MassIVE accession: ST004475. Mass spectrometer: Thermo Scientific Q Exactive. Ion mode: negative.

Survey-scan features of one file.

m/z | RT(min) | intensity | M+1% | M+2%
140.963 | 9.65 | 1.6e5 | - | -
292.915 | 9.65 | 6.4e4 | - | -
175.025 | 9.66 | 9.4e4 | - | -
323.029 | 9.66 | 4.2e4 | - | -
113.025 | 9.67 | 1.1e5 | - | -
105.955 | 9.67 | 4.8e4 | - | -
601.009 | 9.67 | 4.5e4 | - | -
403.998 | 9.67 | 3.2e4 | - | -
141.070 | 9.69 | 1.7e5 | - | -
140.963 | 9.69 | 1.0e5 | - | -
289.512 | 9.69 | 8.5e4 | - | -
265.042 | 9.69 | 1.9e5 | - | -
363.020 | 9.69 | 3.5e4 | - | -
259.022 | 9.70 | 1.6e5 | - | -
262.032 | 9.71 | 6.5e4 | - | -
78.936 | 9.72 | 3.2e5 | - | -
238.981 | 9.72 | 3.8e4 | - | -
140.963 | 9.73 | 1.8e5 | - | -
254.959 | 9.73 | 1.3e5 | - | -
604.969 | 9.73 | 4.1e4 | - | -
505.624 | 9.74 | 5.1e4 | - | -
190.935 | 9.74 | 4.7e4 | - | -
293.486 | 9.75 | 1.3e5 | 25 | -
527.970 | 9.76 | 2.1e5 | 13 | -
263.475 | 9.76 | 2.0e5 | 17 | -
312.464 | 9.76 | 1.0e5 | 19 | -
587.979 | 9.76 | 7.8e4 | - | -
506.350 | 9.76 | 5.2e4 | - | -
301.475 | 9.76 | 3.9e4 | - | -
603.965 | 9.77 | 3.5e5 | - | -
701.942 | 9.77 | 7.2e4 | - | -
180.034 | 9.77 | 3.2e4 | - | -
138.971 | 9.78 | 5.3e4 | - | -
252.992 | 9.78 | 4.8e4 | - | -
625.947 | 9.79 | 1.1e5 | - | -
723.924 | 9.79 | 3.9e4 | - | -
135.051 | 9.79 | 3.5e4 | - | -
164.021 | 9.81 | 6.2e4 | - | -
370.979 | 9.81 | 4.5e4 | - | -
506.356 | 9.81 | 3.4e4 | - | -
273.002 | 9.82 | 2.3e5 | 8 | -
78.981 | 9.82 | 2.2e5 | - | -
83.001 | 9.82 | 4.2e4 | - | -
105.955 | 9.83 | 4.7e4 | - | -
140.964 | 9.85 | 1.8e5 | - | -
402.011 | 9.85 | 7.1e4 | - | -
194.860 | 9.85 | 4.2e4 | - | -
78.981 | 9.86 | 1.3e5 | - | -
336.887 | 9.91 | 8.5e4 | - | -
532.841 | 9.91 | 4.8e4 | - | -
190.936 | 9.91 | 3.6e4 | - | -
98.974 | 9.92 | 3.5e5 | - | -
434.864 | 9.92 | 6.5e4 | - | -
141.070 | 9.93 | 1.9e5 | - | -
83.049 | 9.93 | 4.4e4 | - | -
254.913 | 9.98 | 1.9e5 | - | -
78.936 | 9.99 | 1.6e5 | - | -
140.963 | 10.00 | 2.0e5 | - | -
105.955 | 10.03 | 5.2e4 | - | -
141.071 | 10.04 | 1.8e5 | - | -
78.982 | 10.04 | 1.4e5 | - | -
96.999 | 10.04 | 6.7e4 | - | -
78.936 | 10.05 | 1.4e5 | - | -
140.963 | 10.06 | 1.9e5 | - | -
190.935 | 10.06 | 5.2e4 | - | -
99.009 | 10.06 | 4.0e4 | - | -
217.016 | 10.07 | 6.9e4 | - | -
165.041 | 10.07 | 3.1e4 | - | -
96.960 | 10.08 | 3.5e5 | - | -
141.070 | 10.08 | 1.9e5 | - | -
78.981 | 10.08 | 1.3e5 | - | -
294.993 | 10.08 | 1.3e5 | - | -
242.200 | 10.08 | 3.8e4 | - | -
98.974 | 10.09 | 2.4e5 | - | -
191.104 | 10.09 | 5.5e4 | - | -
442.017 | 10.10 | 7.6e4 | - | -
169.046 | 10.11 | 1.1e5 | 19 | -
136.863 | 10.11 | 3.4e4 | - | -
293.997 | 10.11 | 3.4e4 | - | -
378.013 | 10.12 | 1.1e5 | - | -
399.994 | 10.12 | 4.6e4 | - | -
497.971 | 10.12 | 3.5e4 | - | -
140.963 | 10.13 | 2.0e5 | - | -
190.935 | 10.13 | 6.0e4 | - | -
475.989 | 10.13 | 5.8e4 | - | -
337.040 | 10.13 | 5.4e4 | - | -
362.039 | 10.13 | 4.8e4 | - | -
136.863 | 10.13 | 4.4e4 | - | -
122.985 | 10.14 | 1.3e5 | - | -
259.022 | 10.14 | 4.7e4 | - | -
83.001 | 10.14 | 4.6e4 | - | -
324.083 | 10.14 | 4.2e4 | - | -
191.105 | 10.17 | 5.3e4 | - | -
242.202 | 10.17 | 3.5e4 | - | -
244.084 | 10.18 | 5.0e4 | - | -
96.961 | 10.20 | 3.2e5 | - | -
97.000 | 10.21 | 3.3e5 | - | -
132.086 | 10.21 | 8.4e4 | - | -
105.955 | 10.21 | 4.1e4 | - | -
402.995 | 10.22 | 1.6e5 | - | -
240.977 | 10.22 | 7.0e4 | - | -
161.082 | 10.23 | 3.6e4 | - | -
213.086 | 10.23 | 3.2e4 | - | -
78.937 | 10.26 | 9.0e4 | - | -
190.936 | 10.26 | 5.3e4 | - | -
141.071 | 10.27 | 2.0e5 | - | -
97.000 | 10.28 | 3.0e5 | - | -
194.906 | 10.28 | 1.5e5 | - | -
140.963 | 10.31 | 2.1e5 | - | -
78.936 | 10.31 | 9.6e4 | - | -
105.955 | 10.32 | 4.4e4 | - | -
173.104 | 10.33 | 1.4e5 | - | -
156.999 | 10.34 | 8.1e4 | - | -
96.960 | 10.35 | 3.0e5 | - | -
97.000 | 10.35 | 2.7e5 | - | -
78.937 | 10.36 | 3.9e4 | - | -
123.027 | 10.37 | 3.5e4 | - | -
97.000 | 10.38 | 2.4e5 | - | -
190.936 | 10.39 | 4.0e4 | - | -
96.960 | 10.45 | 2.3e5 | - | -
83.001 | 10.45 | 4.0e4 | - | -
97.000 | 10.46 | 2.3e5 | - | -
652.171 | 10.46 | 4.3e4 | 26 | -
96.939 | 10.48 | 2.1e5 | - | -
136.863 | 10.48 | 4.4e4 | - | -
217.108 | 10.48 | 3.1e4 | - | -
134.866 | 10.49 | 6.3e4 | - | -
132.868 | 10.51 | 1.6e5 | - | -
105.955 | 10.51 | 6.0e4 | - | -
234.976 | 10.52 | 7.4e4 | - | -
96.939 | 10.53 | 1.6e5 | - | -
140.963 | 10.53 | 1.6e5 | - | -
334.026 | 10.55 | 1.0e5 | - | -
667.064 | 10.56 | 3.0e5 | - | -
179.038 | 10.56 | 2.4e5 | - | -
78.937 | 10.56 | 5.3e4 | - | -
333.531 | 10.56 | 4.1e4 | - | -
99.047 | 10.56 | 3.6e4 | - | -
141.071 | 10.58 | 2.0e5 | - | -
669.060 | 10.58 | 1.3e5 | 25 | 19
535.084 | 10.58 | 3.8e4 | - | -
306.067 | 10.58 | 3.6e4 | - | -
333.029 | 10.59 | 2.3e5 | - | -
97.000 | 10.59 | 1.7e5 | - | -
668.068 | 10.59 | 6.6e4 | - | -
105.955 | 10.59 | 5.3e4 | - | -
633.127 | 10.60 | 5.2e4 | - | -
156.999 | 10.61 | 7.7e4 | - | -
148.907 | 10.63 | 6.4e4 | - | -
402.011 | 10.67 | 3.8e4 | - | -
96.939 | 10.69 | 1.6e5 | - | -
104.021 | 10.69 | 7.6e4 | - | -
481.977 | 10.70 | 9.2e4 | - | -
97.000 | 10.72 | 1.5e5 | - | -
423.030 | 10.72 | 9.8e4 | - | -
105.955 | 10.72 | 4.0e4 | - | -
141.071 | 10.74 | 2.0e5 | - | -
83.049 | 10.74 | 4.6e4 | - | -
140.963 | 10.77 | 1.5e5 | - | -
96.939 | 10.78 | 1.5e5 | - | -
96.960 | 10.80 | 2.0e5 | - | -
105.955 | 10.80 | 4.8e4 | - | -
298.932 | 10.81 | 7.4e4 | - | -
141.071 | 10.87 | 1.9e5 | - | -
96.960 | 10.91 | 1.7e5 | - | -
140.963 | 10.92 | 2.0e5 | - | -
83.001 | 10.92 | 4.6e4 | - | -
115.004 | 10.97 | 4.9e4 | - | -
96.960 | 11.00 | 1.7e5 | - | -
96.939 | 11.02 | 1.2e5 | - | -
442.017 | 11.02 | 4.6e4 | - | -
97.000 | 11.03 | 1.2e5 | - | -
96.960 | 11.04 | 1.7e5 | - | -
83.049 | 11.04 | 4.5e4 | - | -
78.981 | 11.04 | 3.7e4 | - | -
521.983 | 11.05 | 5.6e4 | - | -
535.084 | 11.06 | 1.4e5 | 35 | -
105.017 | 11.18 | 1.3e5 | - | -
156.999 | 11.18 | 8.5e4 | - | -
105.955 | 11.19 | 4.7e4 | - | -
115.004 | 11.21 | 4.6e4 | - | -
227.101 | 11.27 | 1.1e5 | - | -
179.038 | 11.28 | 2.4e5 | - | -
98.974 | 11.28 | 5.9e4 | - | -
265.057 | 11.28 | 5.7e4 | - | -
105.955 | 11.28 | 4.5e4 | - | -
140.964 | 11.29 | 1.9e5 | - | -
96.939 | 11.29 | 1.0e5 | - | -
181.947 | 11.30 | 4.1e4 | - | -
146.102 | 11.31 | 2.3e5 | - | -
145.154 | 11.34 | 3.8e4 | - | -
97.000 | 11.36 | 1.0e5 | - | -
156.999 | 11.37 | 7.7e4 | - | -
145.155 | 11.37 | 3.5e4 | - | -
217.108 | 11.38 | 3.2e4 | - | -
140.964 | 11.39 | 1.8e5 | - | -
145.042 | 11.39 | 3.9e4 | - | -
156.999 | 11.42 | 8.0e4 | - | -
98.974 | 11.45 | 5.0e4 | - | -
141.070 | 11.48 | 1.7e5 | - | -
